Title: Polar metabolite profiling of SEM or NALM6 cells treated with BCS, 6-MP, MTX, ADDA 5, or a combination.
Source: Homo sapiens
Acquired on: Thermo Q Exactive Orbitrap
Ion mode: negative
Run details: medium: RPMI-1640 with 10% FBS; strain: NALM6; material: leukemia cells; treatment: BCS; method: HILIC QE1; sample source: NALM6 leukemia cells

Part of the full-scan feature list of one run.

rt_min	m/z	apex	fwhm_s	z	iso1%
2.38	111.057	1.0e6	16	-	-
2.38	207.012	1.0e6	5	-	-
2.38	135.099	1.0e6	13	-	-
2.38	86.025	8.0e5	29	-	-
2.38	373.992	7.7e5	6	-	-
2.38	267.099	7.5e5	8	-	-
2.38	339.084	7.4e5	6	-	-
2.38	108.046	7.0e5	16	-	-
2.38	82.030	6.8e5	18	-	-
2.38	534.047	6.8e5	5	-	-
2.38	505.123	6.7e5	3	-	-
2.38	103.030	6.7e5	14	-	-
2.38	498.097	6.4e5	3	-	-
2.38	172.052	6.3e5	14	-	-
2.38	231.975	5.6e5	3	-	-
2.38	84.046	5.5e5	11	-	-
2.38	125.036	5.5e5	31	-	-
2.38	340.068	5.4e5	3	-	-
2.38	222.982	5.2e5	3	-	-
2.38	174.067	4.8e5	5	-	-
2.38	279.025	4.6e5	3	-	-
2.38	239.031	4.6e5	3	-	-
2.38	238.049	4.4e5	3	-	-
2.38	172.958	4.2e5	13	-	-
2.38	108.033	4.1e5	13	-	-
2.38	183.041	4.0e5	8	-	-
2.48	274.003	4.8e6	3	1	14
2.48	272.051	4.7e6	8	1	11
2.48	278.013	4.1e6	5	1	16
2.48	516.985	3.8e6	4	-	-
2.48	279.993	3.4e6	4	1	12
2.48	561.149	3.2e6	3	1	32
2.48	253.047	3.1e6	4	1	14
2.48	138.002	2.8e6	10	-	-
2.48	197.013	2.7e6	6	-	-
2.48	497.094	2.5e6	4	-	-
2.48	324.019	2.4e6	6	1	15
2.48	257.982	2.4e6	4	1	9
2.48	413.954	2.3e6	5	1	17
2.48	168.013	2.3e6	13	-	-
2.48	491.107	2.1e6	3	-	-
2.48	560.993	1.9e6	8	1	22
2.48	591.159	1.5e6	12	-	-
2.48	229.023	1.4e6	5	-	-
2.48	338.100	1.4e6	5	1	26
2.48	245.972	1.4e6	8	-	-
2.48	278.033	1.3e6	4	-	-
2.48	106.041	1.2e6	6	-	-
2.48	407.002	1.2e6	16	1	21
2.48	219.078	1.0e6	18	-	-
2.48	552.094	9.9e5	6	1	31
2.48	290.061	9.8e5	8	1	21
2.48	263.068	9.2e5	5	-	-
2.48	222.982	9.0e5	5	-	-
2.48	258.008	8.1e5	3	-	-
2.48	193.025	8.0e5	8	-	-
2.48	322.003	8.0e5	5	-	-
2.48	267.099	7.0e5	5	-	-
2.48	602.121	7.0e5	4	1	8
2.48	326.976	6.8e5	4	-	-
2.48	323.089	6.7e5	6	-	-
2.48	226.995	6.4e5	4	-	-
2.48	211.098	6.3e5	8	-	-
2.48	212.003	6.0e5	8	-	-
2.48	312.997	6.0e5	5	-	-
2.48	238.049	5.2e5	4	-	-
2.48	222.000	5.2e5	4	-	-
2.48	461.042	5.1e5	5	-	-
2.48	513.068	4.8e5	4	-	-
2.48	121.046	4.7e5	11	-	-
2.48	842.557	4.5e5	6	-	-
2.48	249.088	4.5e5	4	-	-
2.48	392.056	4.5e5	6	-	-
2.48	148.052	4.4e5	5	-	-
2.48	507.102	4.3e5	5	-	-
2.48	393.041	4.2e5	5	-	-
2.48	321.074	4.1e5	5	-	-
2.48	292.040	4.0e5	13	-	-
2.51	177.031	1.7e6	18	-	-
2.51	192.067	8.9e5	14	-	-
2.51	183.013	6.2e5	53	-	-
2.51	152.035	5.8e5	50	-	-
2.51	232.024	5.7e5	6	-	-
2.51	197.003	5.6e5	37	-	-
2.51	149.072	4.4e5	34	-	-
2.51	114.986	4.3e5	11	-	-
2.51	247.073	4.2e5	14	-	-
2.56	215.960	8.3e5	13	-	-
2.59	80.965	2.4e6	29	-	-
2.62	620.041	1.0e6	8	1	29
2.62	596.954	4.4e5	7	1	25
2.62	96.970	4.3e5	27	-	-
2.64	290.991	5.0e6	9	1	12
2.64	128.035	4.8e6	54	-	-
2.64	337.992	4.8e6	9	1	11
2.64	147.057	3.2e6	14	1	10
2.64	183.995	3.1e6	13	-	-
2.64	135.030	2.8e6	48	-	-
2.64	764.971	2.7e6	10	1	33
2.64	306.020	1.7e6	10	-	-
2.64	88.004	1.1e6	67	-	-
2.64	284.024	9.7e5	11	1	5
2.64	117.019	8.6e5	37	-	-
2.64	353.100	8.4e5	12	1	17
2.64	214.968	7.0e5	13	-	-
2.64	235.073	7.0e5	11	-	-
2.64	205.062	6.9e5	22	-	-
2.64	101.061	6.4e5	22	-	-
2.64	378.041	6.4e5	18	1	17
2.64	129.031	6.1e5	48	-	-
2.64	747.051	5.3e5	8	-	-
2.64	350.009	4.9e5	10	-	-
2.64	217.062	4.9e5	22	-	-
2.64	275.068	4.6e5	14	-	-
2.64	213.024	4.5e5	13	-	-
2.64	293.078	4.4e5	22	-	-
2.64	403.964	4.1e5	10	-	-
2.67	110.991	3.0e6	8	-	-
2.67	119.062	5.7e5	13	-	-
2.69	381.956	4.5e5	11	-	-
2.69	692.993	4.5e5	12	1	36
2.70	190.055	7.0e5	14	-	-
2.70	381.962	4.4e5	10	-	-
2.70	197.977	4.1e5	8	-	-
2.78	339.030	6.8e6	5	1	13
2.78	181.062	4.1e6	8	-	-
2.78	310.003	4.0e6	10	1	12
2.78	245.972	3.7e6	5	-	-
2.78	545.045	3.5e6	5	1	22
2.78	392.987	3.0e6	5	1	15
2.78	137.036	2.8e6	6	-	-
2.78	163.052	2.8e6	22	-	-
2.78	171.999	2.7e6	13	-	-
2.78	91.022	2.7e6	6	-	-
2.78	209.057	2.7e6	11	-	-
2.78	148.994	2.7e6	6	-	-
2.78	490.882	2.4e6	6	1	20
2.78	259.985	2.2e6	5	-	-
2.78	322.981	2.1e6	5	1	16
2.78	468.018	1.9e6	6	1	18
2.78	410.961	1.9e6	5	1	15
2.78	522.084	1.8e6	4	1	28
2.78	193.062	1.7e6	14	-	-
2.78	185.003	1.6e6	14	-	-
2.78	449.013	1.6e6	6	1	22
2.78	172.958	1.5e6	6	-	-
2.78	179.046	1.4e6	16	-	-
2.78	175.025	1.4e6	18	-	-
2.78	293.176	1.3e6	5	1	18
2.78	265.029	1.3e6	6	-	-
2.78	261.938	1.3e6	9	-	-
2.78	250.018	1.3e6	14	-	-
2.78	181.014	1.3e6	18	-	-
2.78	126.012	1.3e6	13	-	-
2.78	136.040	1.2e6	59	-	-
2.78	309.019	1.2e6	6	-	-
2.78	134.047	1.1e6	11	-	-
2.78	441.080	1.1e6	5	-	-
2.78	295.040	1.1e6	4	-	-
2.78	177.997	1.0e6	8	-	-
2.78	166.015	9.6e5	45	-	-
2.78	99.009	9.1e5	67	-	-
2.78	183.984	8.4e5	13	-	-
2.78	191.047	7.7e5	14	-	-
2.78	233.972	7.6e5	3	-	-
2.78	200.998	7.4e5	30	-	-
2.78	150.002	7.1e5	6	-	-
2.78	127.004	6.9e5	51	-	-
2.78	316.040	6.9e5	4	-	-
2.78	350.046	6.9e5	14	1	31
2.78	195.041	6.8e5	13	-	-
2.78	198.004	6.5e5	14	-	-
2.78	76.970	6.4e5	37	-	-
2.78	113.025	6.3e5	10	-	-
2.78	261.967	6.0e5	5	-	-
2.78	201.982	5.3e5	8	-	-
2.78	145.014	5.3e5	29	-	-
2.78	154.948	5.2e5	6	-	-
2.78	232.925	5.1e5	6	-	-
2.78	137.007	4.9e5	13	-	-
2.78	122.033	4.8e5	13	-	-
2.78	337.981	4.8e5	11	-	-
2.78	166.051	4.8e5	8	-	-
2.78	128.009	4.7e5	10	-	-
2.78	175.051	4.7e5	8	-	-
2.78	274.003	4.7e5	4	-	-
2.78	255.063	4.5e5	5	-	-
2.78	139.994	4.4e5	11	-	-
2.78	95.980	4.3e5	32	-	-
2.78	216.993	4.3e5	14	-	-
2.78	137.025	4.2e5	34	-	-
2.78	358.022	4.2e5	6	-	-
2.78	222.023	4.0e5	6	-	-
2.78	232.988	4.0e5	4	-	-
2.80	122.991	4.8e6	6	-	-
2.80	229.959	3.2e6	4	-	-
2.80	255.233	2.7e6	14	1	18
2.80	274.985	1.9e6	4	-	-
2.80	352.992	1.7e6	10	1	19
2.80	380.056	1.7e6	5	1	23
